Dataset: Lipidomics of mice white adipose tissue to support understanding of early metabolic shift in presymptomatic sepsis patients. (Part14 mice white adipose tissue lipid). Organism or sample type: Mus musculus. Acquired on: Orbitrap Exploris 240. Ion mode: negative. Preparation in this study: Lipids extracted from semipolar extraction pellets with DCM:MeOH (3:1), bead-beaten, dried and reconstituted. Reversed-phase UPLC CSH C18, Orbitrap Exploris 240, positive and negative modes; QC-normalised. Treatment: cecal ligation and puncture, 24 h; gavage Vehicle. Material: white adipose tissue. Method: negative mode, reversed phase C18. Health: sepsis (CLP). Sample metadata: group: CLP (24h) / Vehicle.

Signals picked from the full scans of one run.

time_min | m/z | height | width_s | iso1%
7.61 | 835.568 | 1.3e6 | 9 | -
7.62 | 658.482 | 2.5e6 | 9 | 45
7.62 | 870.547 | 1.9e6 | 13 | 50
7.63 | 902.113 | 1.5e6 | 8 | 80
7.63 | 713.146 | 1.3e6 | 7 | 68
7.64 | 667.141 | 2.2e7 | 7 | 67
7.64 | 595.101 | 5.1e6 | 7 | 53
7.69 | 688.492 | 4.7e6 | 8 | 42
7.74 | 708.497 | 5.2e6 | 9 | 45
7.80 | 734.536 | 1.7e6 | 9 | 45
7.82 | 828.575 | 1.2e7 | 10 | 52
7.83 | 743.139 | 2.4e6 | 8 | 69
7.85 | 738.507 | 1.1e7 | 9 | 44
7.90 | 764.545 | 1.8e6 | 8 | 46
7.94 | 714.507 | 2.8e6 | 9 | 47
7.94 | 746.513 | 2.4e6 | 8 | 52
7.96 | 1032.091 | 2.5e6 | 13 | 75
7.96 | 1030.093 | 1.8e6 | 13 | 92
7.99 | 1040.122 | 6.4e6 | 13 | 87
8.01 | 1021.196 | 6.3e6 | 11 | -
8.01 | 315.075 | 3.3e6 | 9 | -
8.01 | 1024.196 | 3.0e6 | 10 | -
8.01 | 941.205 | 2.4e6 | 10 | 85
8.02 | 202.079 | 2.1e6 | 14 | 11
8.04 | 951.234 | 6.3e7 | 9 | 88
8.04 | 802.560 | 3.8e7 | 10 | 49
8.04 | 313.078 | 2.4e7 | 9 | 24
8.04 | 239.060 | 1.6e7 | 9 | -
8.04 | 1050.150 | 1.0e7 | 12 | 87
8.04 | 223.028 | 9.3e6 | 9 | -
8.04 | 1022.197 | 5.7e6 | 11 | 88
8.04 | 1044.118 | 3.1e6 | 13 | 57
8.04 | 387.097 | 3.0e6 | 8 | 31
8.04 | 297.047 | 2.4e6 | 9 | -
8.04 | 240.059 | 2.2e6 | 8 | 10
8.04 | 696.497 | 2.0e6 | 10 | 47
8.04 | 870.547 | 1.9e6 | 10 | 50
8.04 | 241.056 | 1.7e6 | 8 | -
8.04 | 1025.196 | 1.5e6 | 11 | -
8.05 | 760.549 | 7.7e6 | 10 | 46
8.06 | 461.116 | 1.7e6 | 9 | 39
8.09 | 764.522 | 4.6e6 | 9 | 47
8.09 | 887.567 | 1.3e6 | 8 | 54
8.12 | 797.604 | 5.3e6 | 8 | 47
8.13 | 789.144 | 4.8e6 | 8 | 74
8.13 | 736.550 | 1.7e6 | 8 | -
8.13 | 817.178 | 1.4e6 | 7 | 40
8.14 | 743.139 | 6.5e7 | 8 | 71
8.14 | 833.189 | 6.9e6 | 8 | 75
8.14 | 815.178 | 1.7e6 | 8 | -
8.14 | 816.179 | 1.5e6 | 8 | -
8.16 | 684.497 | 1.5e6 | 12 | 40
8.17 | 852.575 | 1.4e6 | 9 | 57
8.19 | 790.560 | 1.8e7 | 9 | 47
8.19 | 810.565 | 3.2e6 | 10 | 51
8.19 | 714.508 | 2.3e6 | 10 | 45
8.20 | 828.575 | 6.5e6 | 14 | 51
8.20 | 567.088 | 1.9e6 | 8 | 47
8.20 | 521.083 | 1.2e6 | 8 | 46
8.26 | 722.513 | 3.9e6 | 9 | 46
8.27 | 746.512 | 3.1e7 | 9 | 48
8.27 | 667.141 | 3.2e6 | 8 | 62
8.28 | 814.500 | 1.7e6 | 9 | 50
8.41 | 762.565 | 2.3e6 | 13 | 44
8.44 | 740.523 | 2.4e6 | 11 | 45
8.46 | 816.575 | 2.2e6 | 13 | 48
8.48 | 666.492 | 1.6e7 | 7 | 40
8.48 | 588.476 | 9.0e6 | 7 | 40
8.48 | 615.495 | 6.5e6 | 7 | 39
8.48 | 552.499 | 3.4e6 | 9 | 40
8.48 | 677.364 | 2.9e6 | 9 | 37
8.49 | 598.505 | 1.4e7 | 9 | 40
8.50 | 687.393 | 2.3e6 | 9 | 40
8.51 | 697.422 | 1.4e6 | 7 | 42
8.52 | 772.528 | 1.4e6 | 11 | 51
8.53 | 646.481 | 3.0e6 | 9 | 38
8.59 | 722.513 | 2.8e6 | 10 | 47
8.67 | 748.528 | 2.0e6 | 13 | 48
8.69 | 714.508 | 3.6e6 | 10 | 43
8.79 | 672.497 | 2.1e7 | 10 | 40
8.79 | 740.484 | 1.4e6 | 10 | 45
8.86 | 740.523 | 1.4e6 | 14 | 43
8.93 | 722.513 | 3.9e7 | 10 | 45
8.93 | 790.500 | 2.3e6 | 11 | 48
8.93 | 852.470 | 1.4e6 | 11 | -
8.93 | 1085.128 | 1.3e6 | 11 | 104
8.95 | 854.591 | 2.9e6 | 11 | 56
8.96 | 692.508 | 1.5e6 | 7 | 39
9.02 | 878.591 | 3.1e6 | 10 | 53
9.02 | 817.157 | 2.6e6 | 9 | 76
9.07 | 748.528 | 5.3e6 | 11 | 47
9.11 | 778.560 | 1.5e7 | 10 | 46
9.28 | 774.567 | 1.3e6 | 9 | 45
9.30 | 206.973 | 5.1e6 | 137 | -
9.33 | 698.513 | 3.3e6 | 17 | 43
9.42 | 804.576 | 1.2e8 | 12 | 48
9.49 | 872.562 | 3.4e6 | 19 | 48
9.49 | 934.533 | 1.9e6 | 19 | -
9.49 | 727.108 | 1.4e6 | 11 | 70
9.50 | 817.157 | 3.5e6 | 11 | 80
